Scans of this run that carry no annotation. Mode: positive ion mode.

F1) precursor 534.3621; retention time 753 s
#MZ,Rel. Int.
431.273,11
432.293,94
433.265,175
487.394,14
488.378,204
489.351,999

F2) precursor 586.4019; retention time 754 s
#MZ,Rel. Int.
266.940,26
313.220,28
348.019,23
375.105,32
377.202,49
405.317,23
431.234,229
450.168,25
467.445,34
481.140,37
487.294,999
491.164,34
499.323,26
505.342,54
523.421,166
525.589,24
526.341,254
527.259,33
528.209,27
530.290,26
540.453,34
541.440,139
545.217,159
563.203,49
567.293,33
568.392,156
569.496,385
570.397,36

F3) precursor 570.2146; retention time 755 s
#MZ,Rel. Int.
154.944,25
227.203,31
237.112,25
243.148,29
291.305,23
293.245,58
345.300,24
355.702,24
371.263,43
385.314,836
439.316,33
449.211,394
465.315,141
469.274,25
479.302,34
489.940,32
496.387,29
505.542,47
507.419,214
510.077,52
512.422,52
514.252,60
525.375,316
534.689,47
539.976,47
552.252,999
553.249,725
562.056,47

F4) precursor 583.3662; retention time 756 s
#MZ,Rel. Int.
222.025,548
258.098,98
279.770,134
339.378,247
440.692,152
442.485,168
464.192,104
470.371,176
482.035,265
486.124,93
491.132,124
496.991,115
498.949,127
502.317,97
509.311,104
520.328,768
525.260,284
527.231,193
537.862,282
538.633,471
540.286,105
541.325,98
547.473,191
549.239,97
564.272,186
565.276,999
566.282,564
575.177,216

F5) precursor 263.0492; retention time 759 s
#MZ,Rel. Int.
111.152,16
121.092,30
127.147,17
133.168,23
147.147,73
149.191,46
151.152,52
153.115,27
177.187,18
179.211,45
183.165,41
185.165,25
188.064,40
201.110,24
202.029,22
203.055,218
206.887,188
217.191,19
218.223,78
219.184,75
221.171,137
221.964,36
222.928,33
226.073,37
235.135,29
240.140,33
245.176,999
246.252,100

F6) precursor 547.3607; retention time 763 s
#MZ,Rel. Int.
111.980,102
121.065,158
133.086,135
149.124,97
203.143,632
216.765,98
241.260,94
375.167,212
376.176,180
405.316,999
509.269,110
540.560,94

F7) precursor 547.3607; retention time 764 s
#MZ,Rel. Int.
208.070,10
361.688,19
362.328,23
405.464,51
431.309,15
432.208,11
442.339,19
446.386,10
484.321,18
486.688,17
487.369,146
488.310,59
489.355,44
500.751,32
502.278,999
503.167,30
511.404,14
528.528,13
529.392,189
530.400,338
538.541,43

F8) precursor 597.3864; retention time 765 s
#MZ,Rel. Int.
422.357,133
431.165,126
450.077,211
454.419,235
456.461,253
465.361,122
471.235,154
477.279,192
494.109,175
499.398,235
506.491,119
509.386,148
515.313,176
516.350,414
520.220,160
523.269,212
534.483,818
537.143,595
541.255,286
542.013,230
544.732,145
552.433,565
553.462,208
555.758,145
567.543,132
575.914,127
579.502,703
580.451,999

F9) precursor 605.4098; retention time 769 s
#MZ,Rel. Int.
265.201,27
267.171,15
361.318,34
542.375,12
545.538,20
546.360,163
547.322,999
548.271,12
549.137,11
559.387,11
560.363,51
587.227,18
588.387,14

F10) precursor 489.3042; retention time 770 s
#MZ,Rel. Int.
133.085,21
135.159,20
192.114,16
258.742,15
274.973,14
282.111,16
319.110,65
320.113,195
321.116,199
358.778,18
375.174,66
376.176,579
377.179,999
430.204,15
432.239,23
433.243,140

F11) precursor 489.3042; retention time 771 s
#MZ,Rel. Int.
375.135,15
376.137,65
377.166,120
431.248,29
432.247,355
433.205,999
433.977,54
471.289,11
472.312,54

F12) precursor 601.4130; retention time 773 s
#MZ,Rel. Int.
135.066,118
247.169,142
313.201,119
349.359,124
369.200,122
396.244,114
405.400,143
415.240,215
416.346,123
473.341,173
490.394,119
502.155,375
504.360,140
516.351,746
520.490,179
538.500,234
543.441,509
544.321,111
545.212,559
546.200,107
556.405,181
560.487,140
565.339,130
566.522,123
583.183,327
584.377,987
592.677,170
601.411,999

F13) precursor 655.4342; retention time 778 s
#MZ,Rel. Int.
161.171,87
199.123,61
215.216,71
221.169,69
246.112,79
341.313,141
371.237,210
469.670,101
470.522,310
483.392,72
509.178,78
516.394,181
543.292,82
545.405,965
567.599,95
579.138,104
592.437,123
595.714,70
596.826,162
597.458,608
598.266,123
599.361,999
600.470,123
607.274,234
610.546,176
619.253,193
637.417,188
638.416,143

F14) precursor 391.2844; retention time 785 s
#MZ,Rel. Int.
113.020,384
148.931,995
166.992,195
195.220,17
237.195,16
259.855,21
261.006,242
279.099,999
280.088,10
309.125,13
328.300,21
331.197,13
335.231,15
346.208,13
355.277,15
363.257,11
373.270,85
374.212,18

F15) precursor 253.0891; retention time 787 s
#MZ,Rel. Int.
59.083,151
67.087,19
95.099,25
109.112,26
123.114,33
125.139,54
127.052,25
137.098,29
141.178,34
143.184,16
151.110,60
153.191,22
165.073,87
169.050,31
174.958,58
176.969,47
189.129,19
191.185,15
193.054,111
194.992,324
197.152,153
203.216,20
209.983,25
211.057,310
225.261,31
235.147,999
235.856,33
247.112,14

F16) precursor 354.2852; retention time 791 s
#MZ,Rel. Int.
103.015,999
118.967,14
175.017,660
267.090,44
291.220,12
296.217,10
309.284,48
310.129,11
319.134,10
336.195,98
337.200,330

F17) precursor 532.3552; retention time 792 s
#MZ,Rel. Int.
319.111,38
375.173,999
431.235,778
487.298,254
532.356,49

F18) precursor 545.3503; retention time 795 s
#MZ,Rel. Int.
125.116,107
194.786,104
228.098,165
306.274,103
318.296,117
329.280,111
369.344,147
419.198,109
443.134,115
446.294,125
453.246,165
454.458,132
463.247,176
464.390,99
469.299,123
471.370,199
481.431,155
482.402,546
485.200,475
486.399,165
487.300,229
489.325,101
500.332,390
509.452,160
517.470,119
522.493,99
527.273,999
528.387,326

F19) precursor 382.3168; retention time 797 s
#MZ,Rel. Int.
103.022,999
124.988,14
136.955,22
175.001,475
222.098,15
228.172,15
264.195,14
266.077,15
284.179,40
290.067,14
296.973,16
297.944,14
305.847,23
320.143,28
322.268,35
324.263,32
325.339,30
326.083,60
329.281,20
337.175,531
338.038,62
339.945,36
341.258,19
342.191,14
347.292,89
352.290,69
364.228,213
365.247,137

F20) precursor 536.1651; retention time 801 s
#MZ,Rel. Int.
100.112,10
147.066,48
149.045,640
167.055,124
221.084,131
223.063,107
225.043,43
239.095,54
281.051,847
283.029,15
299.062,999
326.965,72
341.018,113
344.976,261
355.069,26
359.029,144
399.012,12
415.037,397
503.116,12

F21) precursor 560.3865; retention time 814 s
#MZ,Rel. Int.
167.034,82
181.157,66
209.097,67
222.107,210
239.134,63
261.012,102
277.287,103
315.306,71
325.288,98
369.245,74
403.478,192
423.277,85
428.456,77
436.407,66
459.467,256
461.306,100
463.285,62
479.377,209
497.432,615
500.504,92
502.338,110
514.495,76
515.479,999
525.485,105
530.684,68
531.768,74
542.458,446
543.403,254

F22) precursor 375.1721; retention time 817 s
#MZ,Rel. Int.
263.047,495
319.110,999
375.173,511

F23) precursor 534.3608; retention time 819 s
#MZ,Rel. Int.
110.063,15
194.114,16
195.004,41
222.016,18
316.179,14
350.910,17
375.174,114
376.176,433
377.179,550
431.231,41
432.238,504
433.241,999
474.870,25
475.234,25
488.303,103
489.304,693
534.361,277

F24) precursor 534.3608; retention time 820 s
#MZ,Rel. Int.
432.253,73
433.242,197
487.349,12
488.366,190
489.309,999
490.367,18
516.398,22

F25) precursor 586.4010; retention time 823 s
#MZ,Rel. Int.
206.115,33
267.060,42
305.180,37
344.226,48
375.342,49
405.403,70
409.368,40
431.323,48
445.481,37
463.371,50
478.316,33
481.255,42
487.321,626
499.366,34
505.447,134
506.696,51
510.416,77
523.336,201
526.399,78
528.378,69
530.424,40
541.417,209
542.614,48
545.302,67
551.478,53
556.341,87
568.375,193
569.503,999

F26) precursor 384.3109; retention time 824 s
#MZ,Rel. Int.
103.077,251
105.095,15
155.204,13
162.954,17
175.044,243
194.095,12
225.138,17
227.186,290
269.118,11
271.138,16
272.090,15
295.088,14
296.167,20
321.307,115
325.810,26
327.281,11
336.325,50
337.241,221
339.226,999
340.000,45
342.023,28
342.906,29
348.254,36
349.371,19
364.866,13
366.286,158
367.228,65
384.314,58

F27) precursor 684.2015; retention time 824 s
#MZ,Rel. Int.
100.113,30
149.045,313
167.055,56
184.072,64
207.032,38
209.011,24
221.085,374
223.063,39
225.043,302
239.095,145
260.878,22
267.000,45
281.051,109
285.010,206
295.106,25
299.062,141
341.018,724
342.996,21
355.070,629
359.029,999
360.260,22
400.986,75
418.996,50
429.089,286
475.003,85
599.308,30
664.727,27
676.257,23

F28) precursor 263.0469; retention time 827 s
#MZ,Rel. Int.
113.125,32
121.137,44
123.086,50
129.029,34
133.096,35
137.116,40
149.124,91
161.142,35
165.070,165
167.200,69
175.191,43
178.084,39
189.202,104
201.121,33
203.136,102
205.090,134
207.239,107
217.199,29
219.190,46
221.018,111
222.036,57
228.111,29
235.211,64
244.150,63
245.227,999
246.098,81
246.990,43
256.229,27

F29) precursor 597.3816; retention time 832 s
#MZ,Rel. Int.
184.202,165
195.150,109
311.193,139
355.209,246
356.213,192
365.204,177
398.470,127
410.281,113
454.440,181
456.437,438
482.286,126
490.106,111
515.101,115
516.352,145
520.548,124
531.394,126
533.352,180
534.491,404
537.316,208
541.243,278
552.291,360
553.290,185
570.294,242
578.599,307
579.278,903
580.270,999
588.500,190
589.210,166

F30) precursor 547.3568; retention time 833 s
#MZ,Rel. Int.
291.223,10
361.352,12
362.348,41
388.327,10
403.288,22
405.377,52
406.243,12
431.320,32
432.233,16
445.154,14
471.543,10
487.249,278
488.282,219
489.252,39
491.226,28
501.230,63
502.254,999
515.193,10
528.414,54
529.349,599
530.368,769
531.291,18

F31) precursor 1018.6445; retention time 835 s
#MZ,Rel. Int.
437.490,64
531.276,450
532.345,999
533.100,27
540.952,36
563.513,34
635.422,36
720.406,41
812.649,51
830.558,37
835.138,21
889.759,56
914.419,39
927.230,16
931.758,24
941.271,42
957.582,31
982.485,25
986.728,31
988.458,78
996.481,51
1000.415,23

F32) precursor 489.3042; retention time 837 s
#MZ,Rel. Int.
145.184,22
153.893,23
164.891,23
184.971,23
198.125,20
263.046,112
264.050,110
265.053,89
314.822,26
319.109,182
320.113,529
321.115,592
375.172,92
376.176,629
377.178,999
408.245,23
408.930,27
431.219,40

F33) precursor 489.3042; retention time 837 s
#MZ,Rel. Int.
375.164,10
376.159,71
377.141,107
431.419,29
432.308,297
433.219,999
433.838,47

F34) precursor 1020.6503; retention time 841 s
#MZ,Rel. Int.
296.019,464
352.312,391
394.096,275
531.779,999
533.370,456
534.227,942
600.375,407
645.053,305
652.099,295
710.552,680
736.109,543
754.112,567
756.713,422
827.716,538
832.789,361
870.433,365
907.309,284
928.880,604
932.479,632
934.426,294
959.312,728
960.510,315
961.592,418
962.883,863
966.290,286
985.770,293
1002.650,754
1003.754,494

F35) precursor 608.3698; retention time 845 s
#MZ,Rel. Int.
184.100,192
262.098,139
267.263,210
380.215,174
423.394,231
433.346,114
453.380,157
471.433,213
472.394,242
487.175,125
507.390,353
510.382,228
527.170,197
531.232,164
532.412,136
534.350,228
535.235,203
545.326,209
548.049,263
549.218,319
550.485,291
551.188,150
552.313,326
553.256,215
563.426,482
577.745,142
590.301,999
591.364,540

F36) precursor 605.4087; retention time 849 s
#MZ,Rel. Int.
265.214,32
267.311,15
531.668,11
545.437,26
546.407,193
547.379,999
548.045,28
560.430,10
587.187,17
588.217,16

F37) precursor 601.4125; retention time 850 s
#MZ,Rel. Int.
226.190,51
341.320,58
401.471,58
415.358,88
416.396,78
444.001,125
483.236,52
502.201,302
503.492,88
507.330,59
511.289,91
513.327,59
516.327,999
520.487,74
527.315,82
538.240,75
540.296,53
542.313,118
543.289,130
544.697,94
555.168,76
557.237,62
569.208,50
583.281,356
584.420,326
589.784,76
592.893,97
601.404,352

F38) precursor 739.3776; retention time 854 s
#MZ,Rel. Int.
184.109,165
220.183,141
353.187,134
421.387,93
516.566,105
533.447,122
542.384,95
545.360,189
552.456,200
553.494,100
554.518,270
575.456,119
577.018,377
580.561,118
618.307,102
636.248,101
637.592,105
641.631,98
663.041,92
676.490,244
681.677,113
693.521,211
694.740,146
703.342,238
707.618,221
721.433,999
722.494,283
723.377,103

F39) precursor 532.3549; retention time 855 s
#MZ,Rel. Int.
319.109,44
375.172,999
431.235,794
487.297,257
532.355,48

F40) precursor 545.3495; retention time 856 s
#MZ,Rel. Int.
100.111,13
104.107,20
106.050,20
121.065,36
124.999,23
133.086,100
147.081,16
165.091,37
177.112,20
184.073,999
185.077,349
186.078,229
247.205,45
291.232,73
403.235,15
445.214,47
459.246,12
501.276,15
528.334,21

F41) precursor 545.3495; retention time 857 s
#MZ,Rel. Int.
183.964,395
184.990,143
185.979,113
335.225,14
361.203,91
403.268,15
405.352,24
441.211,30
445.333,12
483.323,31
485.208,26
486.229,13
487.341,29
490.311,11
501.334,133
527.351,49
528.331,651
529.374,999
530.280,16

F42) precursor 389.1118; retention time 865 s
#MZ,Rel. Int.
103.852,230
116.887,237
141.050,264
149.025,520
185.132,288
189.021,258
219.068,266
333.088,999
333.140,448
365.820,259

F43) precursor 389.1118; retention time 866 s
#MZ,Rel. Int.
131.119,148
146.934,236
149.025,190
164.092,129
166.836,166
175.106,130
185.092,126
250.005,134
279.206,324
285.290,164
289.129,219
290.232,119
297.215,573
314.250,272
325.291,144
326.288,376
329.139,153
330.087,123
331.092,154
332.122,213
333.168,918
335.259,122
344.002,791
345.154,160
353.266,261
357.202,222
371.339,999
372.241,622

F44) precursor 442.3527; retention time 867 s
#MZ,Rel. Int.
94.975,39
123.122,76
125.147,39
137.138,54
144.146,42
145.086,330
151.135,34
161.155,29
165.146,64
184.143,35
221.213,231
239.182,614
245.224,190
263.240,125
269.232,41
271.132,288
281.299,45
288.358,29
316.241,50
337.290,35
365.257,76
379.242,137
383.284,491
396.460,54
397.323,999
424.429,236
425.331,93
433.459,37

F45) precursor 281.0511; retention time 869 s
#MZ,Rel. Int.
105.080,78
109.120,33
125.068,24
133.167,24
135.141,19
137.097,46
149.105,31
151.161,26
153.027,33
155.098,63
165.175,44
169.132,32
171.029,24
183.077,29
189.157,24
197.236,37
206.178,42
207.058,34
211.200,31
221.180,82
235.231,181
236.194,26
239.133,52
245.274,275
253.257,58
262.284,118
263.215,999
264.257,44

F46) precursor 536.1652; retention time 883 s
#MZ,Rel. Int.
100.112,13
147.066,67
149.045,605
167.055,110
184.073,232
221.084,138
223.063,103
225.043,48
239.095,54
281.051,853
283.032,13
297.084,12
299.062,999
326.965,91
341.018,124
344.976,302
355.071,29
359.029,139
415.037,380
503.108,11

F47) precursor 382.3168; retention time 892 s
#MZ,Rel. Int.
103.012,999
123.146,17
175.070,567
178.129,20
189.080,22
199.111,15
207.060,18
220.197,19
223.138,16
238.189,20
278.204,16
279.228,17
284.278,41
285.036,15
306.063,16
308.168,42
319.313,42
322.262,38
323.201,29
325.131,24
336.334,55
337.226,388
338.104,27
339.148,25
340.183,21
354.232,19
364.256,254
365.303,42

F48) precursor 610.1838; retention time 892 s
#MZ,Rel. Int.
125.947,15
147.066,39
149.045,489
158.127,15
167.055,114
184.073,663
221.084,599
225.042,67
239.095,259
256.242,17
266.999,193
268.979,46
281.051,358
283.030,22
285.010,992
299.062,451
326.966,44
339.040,21
341.019,20
344.977,146
355.070,999
359.027,28
400.985,318
415.036,92
418.995,172
425.319,23
574.395,15
578.873,15

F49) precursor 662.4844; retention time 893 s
#MZ,Rel. Int.
98.007,53
121.065,173
131.071,61
133.086,999
141.902,49
143.889,47
144.140,46
147.081,91
165.091,215
166.084,49
177.112,214
184.073,708
209.118,84
247.206,412
289.252,61
291.232,680
485.198,108
522.259,84
545.558,50
564.217,51
662.483,205

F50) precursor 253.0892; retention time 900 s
#MZ,Rel. Int.
95.077,45
109.139,19
126.089,28
127.090,15
137.118,16
141.064,40
165.152,32
169.004,62
171.180,24
175.038,72
177.038,15
179.175,45
181.207,16
183.086,22
189.223,69
193.020,143
195.057,395
197.068,87
205.110,15
207.212,81
209.145,43
210.977,379
212.013,17
217.121,268
221.163,27
225.213,67
235.174,999
236.077,19

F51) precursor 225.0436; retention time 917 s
#MZ,Rel. Int.
95.103,48
97.108,31
113.139,15
125.164,38
141.096,56
147.162,37
155.110,22
163.100,28
167.197,24
169.081,34
179.227,289
181.090,23
183.125,237
189.209,122
193.243,36
207.142,999
207.969,40
208.981,473
211.110,19

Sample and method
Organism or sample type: Mus musculus
Acquired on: LTQ Orbitrap Velos Pro
Preparation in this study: Lung homogenized in ammonium bicarbonate; MPLEx chloroform/methanol extraction, lipid (organic) phase analysed by LC-MS/MS on LTQ Orbitrap Velos Pro, positive mode.
Time: 1 days
Material: lung
Method: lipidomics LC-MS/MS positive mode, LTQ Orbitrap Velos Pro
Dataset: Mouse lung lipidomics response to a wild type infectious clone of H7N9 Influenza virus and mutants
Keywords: omics, lipidomics, H7N9
